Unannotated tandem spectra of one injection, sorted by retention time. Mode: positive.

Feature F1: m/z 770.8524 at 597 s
146.9165	4
146.9780	24
158.9592	13
176.9845	3
184.0719	100
185.0718	6
226.9496	97
227.9478	4
242.7826	2
264.2646	6
294.9362	8
313.2688	3
362.9104	5
362.9397	12
430.9212	12
431.9182	3
432.9105	3
454.2410	2
467.2442	3
563.4764	4
564.4604	2
564.5062	5
585.4842	7
709.4373	6
709.4857	8
710.4667	3
711.4626	2
768.4994	2
768.5595	6

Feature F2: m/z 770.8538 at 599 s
135.9802	2
146.9774	17
146.9991	4
156.9928	2
158.9596	13
164.9873	3
184.0084	2
184.0695	100
185.0761	9
200.9479	3
210.9017	2
218.9164	4
226.9498	82
227.9433	2
264.2593	5
293.0206	2
294.9352	7
357.2224	2
362.9214	10
394.8899	2
430.9131	5
433.1711	2
498.8867	3
563.5039	5
585.4945	8
586.4772	4
709.4389	5
709.4764	5
710.4843	3
711.4777	3
768.5558	8

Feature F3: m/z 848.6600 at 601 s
134.9980	3
146.9764	5
148.9933	2
158.9595	5
184.0754	3
200.9585	8
216.9068	2
226.9517	13
243.9354	2
254.8154	2
286.0216	2
369.8757	2
575.5014	2
597.4808	3
721.3536	2
721.4711	6
721.5175	3
722.4927	2
780.5541	5
780.6086	2
781.5585	3
794.5798	2
848.6597	100

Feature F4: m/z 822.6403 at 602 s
146.9795	6
158.9624	3
184.0701	7
200.9530	2
203.1649	1
207.0139	1
216.9187	4
218.9181	1
226.9474	7
264.2667	5
282.2803	1
284.9098	2
314.9868	1
444.3444	1
476.9444	1
490.8045	1
585.4916	1
628.5912	1
661.5620	1
685.3800	2
685.4286	1
754.6001	1
755.4872	1
755.5322	2
780.5624	1
819.5688	1
822.6420	100

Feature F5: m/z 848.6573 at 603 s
146.9771	4
200.9435	6
216.9191	6
218.9165	3
226.9429	10
243.9332	3
265.2377	2
270.9891	3
310.9386	3
354.0980	2
362.9277	5
420.8478	3
430.9126	3
440.1706	2
446.9179	2
540.8903	2
575.5079	4
597.4626	2
597.4976	5
721.4040	2
721.4692	5
722.4601	3
780.4946	3
780.5503	6
781.5482	3
848.6562	100

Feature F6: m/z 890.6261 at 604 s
134.9979	2
146.9804	8
158.9573	2
174.9459	2
200.9476	5
216.9156	3
226.9465	11
344.8479	3
359.2100	2
362.9165	3
412.8461	2
635.5073	2
706.7887	2
754.4562	2
754.5147	2
754.5531	2
819.5504	2
822.2968	3
822.4613	4
822.6434	100
823.5086	6
823.6436	48
824.6017	10
824.6532	17
825.6500	3
832.5801	2
844.6287	3
845.6303	2

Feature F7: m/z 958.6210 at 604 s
106.9632	3
146.9781	8
158.9628	3
216.9156	5
226.8998	2
226.9471	18
352.8930	7
362.9304	3
420.8814	4
451.9388	3
464.9066	4
693.4567	3
822.3307	3
822.4639	6
822.6415	100
823.5110	6
823.6572	53
824.5739	6
824.6321	14
825.6501	5
830.5520	3

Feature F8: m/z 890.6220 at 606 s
146.9647	3
216.9163	4
226.9527	9
294.9350	3
352.8948	3
411.1939	3
430.9045	2
549.8884	2
558.8542	3
636.4944	3
695.4595	3
753.5999	3
755.5063	2
822.4355	4
822.6329	100
823.4518	4
823.5286	6
823.6445	69
824.5081	6
824.5796	5
824.6500	18
825.6628	3
833.6000	2
844.6113	5

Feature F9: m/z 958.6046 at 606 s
146.9791	3
158.9580	6
200.9501	4
204.0194	3
216.9047	3
226.9470	12
270.9750	3
294.9375	3
354.8844	3
492.9593	3
695.4659	4
757.5624	3
768.5399	4
822.4278	4
822.6394	100
823.3293	4
823.6475	55
824.5299	5
824.6322	17
825.6370	4
833.5854	5
844.6046	5

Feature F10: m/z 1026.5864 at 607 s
146.9770	6
158.9634	17
200.9569	8
226.9520	21
241.0834	6
294.9385	8
416.8282	5
420.8880	7
429.8474	6
430.9060	12
466.9651	6
514.8817	6
540.8759	5
556.8343	8
697.5458	6
754.5309	7
818.5814	6
822.6422	100
823.6400	54
824.5898	11
824.6750	18
832.5930	6
833.5778	7
844.5487	10
844.6373	29
845.5607	8
845.6108	12

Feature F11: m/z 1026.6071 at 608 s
158.9588	13
165.0061	8
200.9529	5
216.9144	13
226.9504	19
352.9012	7
362.9049	5
362.9340	8
379.9131	7
420.8772	9
430.9207	9
556.8221	5
558.8521	6
673.5276	5
753.5948	7
822.5457	18
822.6439	100
823.6548	29
824.5974	5
824.6553	12
832.5284	8
833.5449	5
844.5160	5
844.5668	9
844.6338	9
845.6347	13

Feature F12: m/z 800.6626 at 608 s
107.0820	4
134.9991	8
158.9401	5
158.9617	24
184.0715	33
200.9453	13
211.2152	5
218.9071	5
226.9456	38
252.2655	15
253.2622	5
264.2098	8
264.2676	100
265.2205	6
265.2626	19
282.2789	22
329.2297	5
356.3114	5
362.9265	7
398.3390	5
430.9124	7
437.1996	5
532.8661	5
590.5617	5
602.5844	16
603.5157	8
604.6099	6
620.5897	12
621.4792	5
621.5818	9
782.6791	5
783.6334	5

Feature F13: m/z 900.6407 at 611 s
146.9523	9
146.9823	14
164.9877	7
200.9436	5
218.9216	8
226.9494	44
270.1600	5
270.9811	5
336.9238	5
352.8888	5
362.9278	5
420.8852	6
422.9253	7
430.9234	6
611.5195	5
628.5239	11
632.8436	5
647.5145	8
649.5048	17
650.5015	6
650.5295	9
709.4747	14
768.5184	6
773.5008	23
774.4805	11
774.5256	5
831.5735	9
832.6039	69
832.6575	100
833.5146	15
833.5837	34
833.6646	74
834.5964	12
834.6372	21
835.6891	9
836.6825	5

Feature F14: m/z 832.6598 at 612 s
124.9984	2
146.9781	23
147.9873	2
158.9553	3
184.0698	76
185.0714	2
216.9201	2
218.9181	2
226.9492	14
227.9505	2
267.2649	2
294.9411	3
298.0209	2
341.2612	3
341.3071	3
354.8986	2
420.8860	3
430.9123	2
627.4944	3
627.5433	3
628.5431	3
647.4150	2
647.5080	6
648.4921	3
649.5195	24
650.5090	10
651.5199	4
709.5071	3
771.4082	2
771.4888	3
772.4858	2
773.5067	13
774.5118	6
830.4704	2
830.5684	2
832.6596	100

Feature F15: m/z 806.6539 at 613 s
130.0827	3
135.0058	2
146.9779	11
147.9878	2
158.9594	4
176.0588	3
184.0706	100
185.0758	4
200.1116	2
200.9524	4
216.9113	6
226.9473	14
227.9468	2
252.2594	5
260.9463	2
264.2619	24
265.2580	2
265.2826	3
268.9616	3
270.9578	2
282.2748	7
289.0421	2
294.9169	3
336.9070	2
441.1901	3
559.4451	4
601.5532	3
612.6219	3
621.4962	3
623.4428	3
623.4929	3
624.4582	3
673.6377	3
745.4675	2
747.4860	3
806.6436	72

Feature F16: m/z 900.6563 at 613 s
145.0938	5
146.9774	23
216.9205	13
218.9109	5
226.9416	31
249.1814	4
259.1965	5
270.9776	12
294.9353	5
341.3023	6
352.8802	4
354.8934	6
362.9269	12
364.9329	4
420.8802	6
421.8338	4
434.9180	4
557.8770	5
627.5458	7
628.5547	4
647.4521	8
648.5135	5
649.4947	16
650.5228	7
719.4802	4
772.4988	5
773.4125	5
773.5074	24
774.5111	8
831.6582	5
832.6595	100
833.4310	4
833.5854	25
833.6517	34
834.5978	7
834.6636	15

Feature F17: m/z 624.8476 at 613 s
158.9619	19
200.9575	5
216.9182	32
217.0140	5
218.9150	12
226.9503	20
264.9418	4
309.9492	6
311.2713	6
311.2916	9
340.3589	11
341.3630	5
353.9546	4
413.9719	6
415.9807	6
475.9927	14
477.9632	4
539.9973	17
540.9932	5
542.0260	5
557.9290	4
557.9854	10
559.0207	5
621.8433	7
621.8919	4
622.0298	100
622.9168	4
623.0352	27

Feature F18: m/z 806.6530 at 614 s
104.0910	3
125.0040	3
134.9986	5
146.9800	15
158.9516	6
184.0711	100
185.0768	5
200.9232	2
200.9502	6
216.9225	4
226.9496	17
252.2778	3
264.2674	26
265.2579	3
282.2748	3
338.9594	3
362.9285	3
394.9020	2
396.9284	2
406.9645	3
430.9063	2
601.5213	5
602.4984	4
612.5925	3
621.4766	3
623.4816	5
623.5141	6
624.5154	2
625.5051	3
630.6219	3
744.4364	2
747.4738	5
747.5173	3
748.5128	2
792.6581	3
806.6480	79

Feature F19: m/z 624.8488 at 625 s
134.9989	7
158.9303	5
158.9618	30
200.9417	7
216.9173	30
217.0791	5
218.9137	8
226.9503	47
270.9739	6
289.9425	6
310.0247	4
311.2875	9
331.9612	6
332.9360	6
338.3573	5
373.8360	4
413.9750	6
476.0045	8
477.9848	6
540.0026	26
541.0059	5
558.0132	6
621.9024	5
622.0244	100
622.9953	10
623.0281	12

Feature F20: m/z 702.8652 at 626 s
158.9618	22
184.0727	9
185.0741	3
200.9522	3
226.8779	3
226.9491	100
227.9506	5
294.9277	6
362.9201	12
371.9395	2
430.9112	3

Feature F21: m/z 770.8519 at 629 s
124.9718	2
146.9791	21
158.9600	18
184.0703	95
185.0686	6
200.9516	3
226.9482	100
227.9524	4
362.9288	14
430.9124	11
437.1905	3
563.5016	4
564.5007	2
585.4828	11
709.4629	7
709.5020	4
710.4567	2
710.5187	4
768.5446	3

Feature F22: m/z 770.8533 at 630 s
124.9959	2
146.9748	22
158.9601	16
183.9989	3
184.0707	90
185.0725	6
186.0737	2
200.9464	3
226.8713	2
226.9496	100
227.9575	6
251.2364	2
294.9402	11
362.9268	12
430.9133	4
437.1868	2
563.4943	8
564.5220	2
566.8759	3
585.4841	9
586.4916	5
701.5963	2
709.4764	7
710.4758	3
768.5493	4

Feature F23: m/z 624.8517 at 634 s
156.9827	4
158.9591	20
200.9516	12
216.9225	31
217.9261	4
218.9184	21
226.9505	41
244.9226	4
290.9137	7
291.9397	4
311.2799	6
331.9492	6
340.3498	4
341.3571	5
352.8961	5
353.9611	6
373.9460	4
393.9608	4
416.8920	4
475.9904	4
477.9907	6
539.9960	17
558.0292	4
559.0236	4
622.0328	100
623.0223	29

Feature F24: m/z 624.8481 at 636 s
103.9696	3
140.9750	4
145.9949	3
158.9248	4
158.9598	15
200.9502	13
206.9299	4
216.9199	18
217.0677	3
218.9158	6
226.9499	49
227.9473	4
287.9508	5
308.9039	3
311.2897	6
334.9317	4
340.3526	10
351.9389	3
351.9641	4
352.9006	4
371.8874	3
371.9589	5
393.9700	6
413.9369	4
413.9672	4
415.9539	5
415.9958	3
420.8703	4
455.9942	7
475.9786	7
540.0068	14
558.0015	5
621.8855	5
622.0266	100
622.9423	4
623.0302	13

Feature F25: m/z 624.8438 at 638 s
99.9909	4
158.9620	23
176.0648	6
199.9492	4
200.9480	14
200.9974	4
203.0660	4
216.8875	4
216.9219	13
217.9189	4
218.9200	10
226.9503	37
270.9665	4
284.9753	5
285.0858	4
311.2782	7
331.9575	6
340.3488	5
351.0280	4
352.8946	4
393.9529	6
413.9921	4
421.2274	7
455.9962	8
477.9783	8
540.0046	17
558.0134	5
622.0318	100
623.0363	19

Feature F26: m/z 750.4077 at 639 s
98.9762	2
146.9549	2
158.9664	4
184.0712	25
185.0744	4
200.9487	4
216.9160	3
226.9497	11
243.9448	2
270.9707	9
271.9725	2
336.9241	2
410.8654	2
544.2465	3
549.4916	4
686.6485	4
693.3491	9
694.3719	2
709.3820	100
710.3773	42
711.1500	2
711.3802	46
712.3540	12
712.3853	11
713.3619	3
750.4113	2

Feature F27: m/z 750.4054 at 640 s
134.9994	3
158.9579	7
184.0715	22
200.9511	4
216.9200	6
226.9478	13
270.9532	2
270.9759	3
294.9329	3
410.8441	3
693.3297	2
709.3812	100
710.2401	3
710.3837	50
711.1205	3
711.2246	2
711.3839	56
712.2180	4
712.3152	6
712.3776	18
713.3846	4
750.4142	3

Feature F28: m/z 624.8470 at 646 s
134.9984	6
158.9574	23
184.8946	4
200.9485	4
216.9216	29
218.9075	11
226.9504	55
284.8954	5
289.9392	5
291.9177	4
309.9484	5
311.3049	5
340.3272	4
351.9627	4
393.9639	18
415.9666	8
457.9814	5
475.9940	7
477.9927	4
539.9736	12
540.0156	15
541.0182	4
558.0255	11
621.9131	16
622.0314	100
622.8982	5
623.0483	22

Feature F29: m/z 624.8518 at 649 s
134.0092	5
135.0042	7
158.9597	20
200.9471	14
216.9244	43
218.9169	10
226.9495	26
243.9394	5
245.9367	6
270.9747	6
282.9775	5
312.2961	12
329.9638	5
340.3578	9
341.3418	4
354.9623	5
415.9718	12
421.2229	5
455.9872	9
476.0289	5
539.9414	6
540.0147	28
557.9990	8
558.0292	11
621.9497	22
622.0300	100
622.9949	12
623.0365	25

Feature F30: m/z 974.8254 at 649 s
146.9754	14
147.0209	4
158.9591	10
164.9927	5
200.9444	4
216.9133	5
226.9144	11
226.9500	100
227.9532	7
294.9402	23
362.9267	51
363.9287	7
429.0038	4
430.8338	4
430.9130	72
465.2188	4
498.8897	10
503.1057	4
566.8834	7
585.4885	4
586.5051	4
634.8701	5
651.5247	4
702.8450	5
768.4969	5
768.5829	12
769.5421	8
770.5333	5
782.5939	4
794.5705	4
834.5947	5
836.6221	6
836.6621	8
855.7303	4

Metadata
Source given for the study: animalia
Acquired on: maXis
Preparation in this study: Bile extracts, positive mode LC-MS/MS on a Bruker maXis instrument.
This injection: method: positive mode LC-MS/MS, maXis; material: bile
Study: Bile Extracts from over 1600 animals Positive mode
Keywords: Bile Acids, Animals, Bile Salts
Repository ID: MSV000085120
